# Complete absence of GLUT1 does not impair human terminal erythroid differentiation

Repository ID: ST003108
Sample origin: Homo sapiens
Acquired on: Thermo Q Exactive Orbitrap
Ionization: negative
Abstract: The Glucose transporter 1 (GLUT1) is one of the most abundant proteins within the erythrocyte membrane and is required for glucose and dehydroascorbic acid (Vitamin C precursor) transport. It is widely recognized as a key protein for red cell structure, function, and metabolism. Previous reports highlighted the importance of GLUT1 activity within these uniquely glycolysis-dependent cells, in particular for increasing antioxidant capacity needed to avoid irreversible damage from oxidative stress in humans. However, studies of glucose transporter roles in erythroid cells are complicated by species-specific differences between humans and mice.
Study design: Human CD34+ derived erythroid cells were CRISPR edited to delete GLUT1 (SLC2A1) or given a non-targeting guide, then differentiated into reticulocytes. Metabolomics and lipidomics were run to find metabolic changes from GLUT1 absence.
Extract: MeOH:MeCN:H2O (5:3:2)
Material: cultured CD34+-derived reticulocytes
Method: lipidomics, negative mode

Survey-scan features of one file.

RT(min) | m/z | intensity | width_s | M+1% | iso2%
0.45 | 176.9801 | 5.6e4 | 28 | - | -
0.45 | 305.0687 | 3.1e4 | 13 | - | -
0.45 | 192.0770 | 2.3e4 | 35 | - | -
0.46 | 251.1288 | 8.6e4 | 5 | - | -
0.46 | 155.0702 | 5.1e4 | 6 | - | -
0.46 | 223.1699 | 2.0e4 | 4 | - | -
0.47 | 197.0996 | 1.2e5 | 3 | - | -
0.47 | 125.0959 | 2.4e4 | 3 | - | -
0.47 | 205.0976 | 2.2e4 | 50 | - | -
0.47 | 188.1285 | 2.0e4 | 3 | - | -
0.47 | 202.0289 | 1.8e4 | 3 | - | -
0.47 | 227.1397 | 1.6e4 | 3 | - | -
0.48 | 283.0286 | 1.1e5 | 24 | 15 | -
0.48 | 149.0084 | 1.1e5 | 6 | - | -
0.48 | 341.0771 | 1.0e5 | 3 | - | -
0.48 | 299.0062 | 8.1e4 | 25 | - | -
0.48 | 275.1323 | 7.0e4 | 3 | - | -
0.48 | 385.1245 | 6.7e4 | 3 | - | -
0.48 | 147.0471 | 6.5e4 | 3 | - | -
0.48 | 267.1602 | 4.4e4 | 4 | - | -
0.48 | 335.1477 | 3.4e4 | 5 | - | -
0.48 | 423.0806 | 3.2e4 | 2 | - | -
0.48 | 301.0589 | 3.1e4 | 2 | - | -
0.48 | 561.9081 | 2.7e4 | 15 | - | -
0.48 | 174.0011 | 2.1e4 | 10 | - | -
0.48 | 400.9773 | 1.5e4 | 7 | - | -
0.48 | 325.1033 | 1.7e5 | 3 | - | -
0.48 | 241.1443 | 1.3e5 | 10 | - | -
0.48 | 158.9380 | 1.2e5 | 94 | - | -
0.48 | 149.0960 | 1.1e5 | 3 | - | -
0.48 | 259.0741 | 1.0e5 | 3 | - | -
0.48 | 177.1276 | 1.0e5 | 4 | - | -
0.48 | 151.0389 | 8.8e4 | 4 | - | -
0.48 | 281.0740 | 7.0e4 | 3 | - | -
0.48 | 319.0952 | 6.8e4 | 3 | - | -
0.48 | 175.1119 | 3.5e4 | 5 | - | -
0.48 | 361.0800 | 3.3e4 | 3 | - | -
0.48 | 295.0508 | 3.0e4 | 2 | - | -
0.48 | 246.1012 | 1.7e4 | 18 | - | -
0.48 | 1028.1589 | 1.5e4 | 2 | - | -
0.49 | 354.0613 | 3.9e4 | 16 | - | -
0.49 | 180.9227 | 2.3e4 | 17 | - | -
0.49 | 968.1950 | 1.9e4 | 7 | - | -
0.49 | 147.0664 | 1.5e4 | 4 | - | -
0.50 | 235.0973 | 7.9e4 | 3 | - | -
0.50 | 1176.1807 | 1.5e4 | 4 | - | -
0.50 | 149.0597 | 2.1e4 | 38 | - | -
0.50 | 367.1056 | 1.6e4 | 8 | - | -
0.51 | 177.0912 | 1.5e5 | 4 | - | -
0.51 | 168.0017 | 6.5e4 | 13 | - | -
0.51 | 351.1790 | 5.6e4 | 3 | - | -
0.51 | 409.1844 | 5.1e4 | 3 | - | -
0.51 | 257.1758 | 4.9e4 | 4 | - | -
0.51 | 138.0185 | 4.7e4 | 4 | - | -
0.51 | 219.1022 | 3.0e4 | 4 | - | -
0.51 | 259.0952 | 2.9e4 | 3 | - | -
0.51 | 255.1601 | 2.3e4 | 11 | - | -
0.51 | 427.0255 | 2.3e4 | 24 | - | -
0.51 | 285.0262 | 1.6e4 | 13 | - | -
0.52 | 281.1758 | 1.3e5 | 4 | 17 | -
0.52 | 277.1445 | 6.7e4 | 4 | - | -
0.52 | 192.9579 | 6.7e4 | 34 | - | -
0.52 | 242.0515 | 3.8e4 | 16 | - | -
0.52 | 141.0112 | 3.4e4 | 4 | - | -
0.52 | 337.2360 | 1.7e4 | 9 | - | -
0.53 | 235.1336 | 1.4e5 | 4 | - | -
0.53 | 210.9308 | 6.3e4 | 38 | - | -
0.53 | 141.1901 | 4.1e4 | 4 | - | -
0.53 | 237.1857 | 2.6e4 | 3 | - | -
0.53 | 201.0770 | 1.3e4 | 4 | - | -
0.53 | 287.1289 | 1.7e5 | 3 | 20 | -
0.53 | 140.8406 | 3.6e4 | 4 | - | -
0.53 | 1177.1783 | 2.0e4 | 9 | - | -
0.53 | 280.4504 | 1.8e4 | 6 | - | -
0.53 | 164.0707 | 1.6e4 | 6 | - | -
0.53 | 165.0910 | 1.4e4 | 4 | - | -
0.53 | 146.0236 | 1.4e4 | 9 | - | -
0.54 | 241.1082 | 3.1e4 | 4 | - | -
0.54 | 194.9549 | 2.1e4 | 30 | - | -
0.54 | 337.2024 | 1.8e4 | 3 | - | -
0.54 | 150.0008 | 1.7e4 | 9 | - | -
0.55 | 212.9270 | 3.2e4 | 31 | - | -
0.55 | 273.0441 | 2.3e4 | 4 | - | -
0.55 | 209.1179 | 1.3e4 | 5 | - | -
0.55 | 181.0862 | 1.3e4 | 11 | - | -
0.56 | 411.1464 | 2.5e4 | 2 | - | -
0.56 | 260.9634 | 1.2e4 | 5 | - | -
0.57 | 219.1750 | 1.5e4 | 7 | - | -
0.57 | 311.1502 | 1.3e4 | 3 | - | -
0.57 | 134.0599 | 1.2e4 | 2 | - | -
0.57 | 211.9287 | 1.0e5 | 41 | - | -
0.57 | 215.1648 | 6.5e4 | 7 | - | -
0.57 | 211.0976 | 2.1e4 | 6 | - | -
0.57 | 261.1502 | 1.6e4 | 3 | - | -
0.57 | 167.0703 | 1.5e4 | 6 | - | -
0.57 | 361.1636 | 1.5e4 | 2 | - | -
0.58 | 345.1377 | 6.1e4 | 3 | - | -
0.58 | 191.1070 | 4.1e4 | 8 | - | -
0.58 | 313.1660 | 2.6e4 | 3 | - | -
0.58 | 389.1583 | 2.2e4 | 2 | - | -
